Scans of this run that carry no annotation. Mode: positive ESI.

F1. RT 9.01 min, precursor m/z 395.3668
        mass    intensity
-------------------------
    125.1369           18
    134.1118           12
    147.1240           10
    149.0619            9
    159.1252           19
    161.1242            9
    167.1955           11
    179.1699            7
    195.1273           10
    199.1246            8
    211.1429            8
    213.1330            9
    213.1715            7
    224.1042           11
    229.1665            8
    233.1973            8
    235.2525            6
    241.1854            6
    243.1859            9
    243.2133            6
    249.1494            7
    252.1747            7
    254.1670            8
    255.2063            9
    268.1883           13
    271.2256            6
    287.2574            9
    299.1423           10
    311.2307            6
    337.1034           16
    377.0298           12
    379.3953           13
    393.2867           21
    393.3205           43
    393.3706           10
    395.3678          100

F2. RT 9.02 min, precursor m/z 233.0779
        mass    intensity
-------------------------
    231.1494          100

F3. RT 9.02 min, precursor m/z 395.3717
        mass    intensity
-------------------------
     81.0683           12
     95.0900           10
     97.0976           17
    109.1086           17
    111.1189           14
    131.0735           12
    133.0992           11
    135.1157           13
    147.1084           13
    151.1448           17
    157.0744           14
    159.1168           21
    162.1290            9
    165.1669           14
    169.0949           12
    181.1036           13
    184.1054           13
    185.1347           18
    189.1264           10
    213.1662           20
    227.1817            9
    229.1646            9
    247.2477           17
    253.1700           12
    255.2130           10
    268.1899           13
    275.2322           10
    275.2655            9
    276.2804            8
    277.0581           14
    287.2674            8
    291.2096           10
    379.3916            8
    393.1920           21
    393.3195           59
    395.3662          100

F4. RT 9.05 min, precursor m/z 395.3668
        mass    intensity
-------------------------
     93.0702            4
     95.0895            9
    107.0845            6
    108.0881            5
    132.0879            5
    137.1373            5
    139.1160            4
    145.1046           10
    147.1192            6
    159.1223            5
    161.1130            5
    173.0618            5
    173.1121            5
    173.1318            7
    187.1502            5
    189.1681            5
    207.2100            4
    213.1405            6
    220.2275            4
    227.1906            6
    247.2312            5
    248.2024            5
    249.2517            5
    255.2148           15
    275.2758            4
    276.2906            4
    285.2480            8
    288.2623            6
    307.2626            4
    329.3166            5
    337.0895            7
    337.1148           16
    359.3215            4
    378.3256            4
    393.3389           13
    395.3614          100

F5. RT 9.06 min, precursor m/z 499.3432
        mass    intensity
-------------------------
     95.0852            5
    135.1066            5
    139.1488            2
    163.1036            6
    189.1557            7
    209.1902            8
    243.2144            7
    267.1753            4
    270.1945            7
    337.1046            5
    357.3268            7
    426.9275            5
    459.4767            8
    484.4306            5
    496.9558            6
    497.3450            9
    499.3391          100

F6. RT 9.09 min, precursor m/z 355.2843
        mass    intensity
-------------------------
    147.0790           14
    253.1304            7
    295.2007           12
    337.2308           16
    338.3205            3
    350.9885            6
    355.2798          100

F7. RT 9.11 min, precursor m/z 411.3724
        mass    intensity
-------------------------
     95.0751            8
     97.0999           10
    159.1095            7
    161.1203            5
    223.1804            8
    238.2485            6
    244.0917            4
    251.0088            7
    272.2469            8
    273.2576            5
    275.2014            9
    275.2650            5
    281.2224            3
    352.0600            5
    408.8236            3
    409.3050            5
    409.3491            8
    409.3927            4
    411.3675          100

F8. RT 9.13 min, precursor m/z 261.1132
        mass    intensity
-------------------------
    161.0572            7
    261.1128          100

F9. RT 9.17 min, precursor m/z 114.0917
        mass    intensity
-------------------------
    113.1021           20
    114.0285           21
    114.0375           23
    114.0906          100

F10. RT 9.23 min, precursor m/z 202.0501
        mass    intensity
-------------------------
    201.1078           20
    201.9704           16
    202.0453          100

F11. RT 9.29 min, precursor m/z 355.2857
        mass    intensity
-------------------------
    127.1125           18
    151.1133           21
    199.1202           14
    257.2205            8
    295.1433           14
    319.2667           11
    335.3051            9
    353.3835           14
    355.2869          100

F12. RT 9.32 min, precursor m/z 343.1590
        mass    intensity
-------------------------
    105.0406           11
    107.0260           11
    163.0414           12
    163.0746          100
    164.0869            9
    245.1458            7
    273.0998            8
    282.2648            7
    325.2130            4
    341.0486           13
    341.1427           11
    341.1956            4

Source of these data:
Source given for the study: environmental samples
MS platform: maXis
Study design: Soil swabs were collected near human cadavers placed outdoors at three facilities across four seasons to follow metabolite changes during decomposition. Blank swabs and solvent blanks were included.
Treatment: cadaver decomposition
Material: soil swab near human cadaver
Setting: temperate forest facility
Method: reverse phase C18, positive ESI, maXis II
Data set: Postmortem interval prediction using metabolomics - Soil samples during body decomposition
